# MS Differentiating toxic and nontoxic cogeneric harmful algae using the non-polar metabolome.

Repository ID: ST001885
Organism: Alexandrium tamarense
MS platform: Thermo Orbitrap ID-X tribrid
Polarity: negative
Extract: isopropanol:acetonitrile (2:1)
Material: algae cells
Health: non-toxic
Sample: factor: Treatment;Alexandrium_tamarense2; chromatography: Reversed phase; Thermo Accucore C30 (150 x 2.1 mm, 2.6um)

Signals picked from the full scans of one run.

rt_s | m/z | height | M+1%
127 | 502.198 | 1.8e5 | -
127 | 439.286 | 1.8e5 | -
127 | 557.335 | 1.2e5 | -
127 | 501.287 | 1.1e5 | -
127 | 377.237 | 6.1e5 | 26
127 | 423.291 | 4.5e5 | -
127 | 156.981 | 2.4e5 | -
127 | 200.859 | 2.4e5 | -
127 | 391.252 | 2.2e5 | -
127 | 845.472 | 2.0e5 | 57
127 | 765.857 | 1.5e5 | 69
127 | 567.390 | 1.3e5 | -
127 | 729.404 | 1.3e5 | -
127 | 455.317 | 1.2e5 | -
127 | 896.504 | 1.1e5 | -
127 | 421.275 | 1.1e5 | -
127 | 1071.531 | 1.1e5 | -
128 | 854.543 | 5.4e5 | 70
128 | 710.505 | 3.7e5 | -
128 | 859.452 | 3.0e5 | 58
128 | 495.370 | 2.1e5 | 36
128 | 401.270 | 1.8e5 | -
128 | 381.247 | 1.7e5 | -
128 | 988.519 | 1.4e5 | -
128 | 510.268 | 1.3e5 | -
128 | 457.333 | 1.2e5 | -
128 | 787.477 | 1.1e5 | -
128 | 523.259 | 1.0e5 | -
128 | 938.996 | 9.6e4 | -
129 | 523.305 | 5.5e5 | 34
129 | 684.433 | 5.0e5 | 48
129 | 501.267 | 3.8e5 | 28
129 | 662.346 | 3.5e5 | 55
129 | 511.401 | 3.3e5 | 35
129 | 753.410 | 2.6e5 | -
129 | 465.359 | 2.3e5 | -
129 | 703.389 | 1.9e5 | -
129 | 160.974 | 1.8e5 | -
129 | 833.462 | 1.7e5 | -
129 | 719.140 | 1.5e5 | -
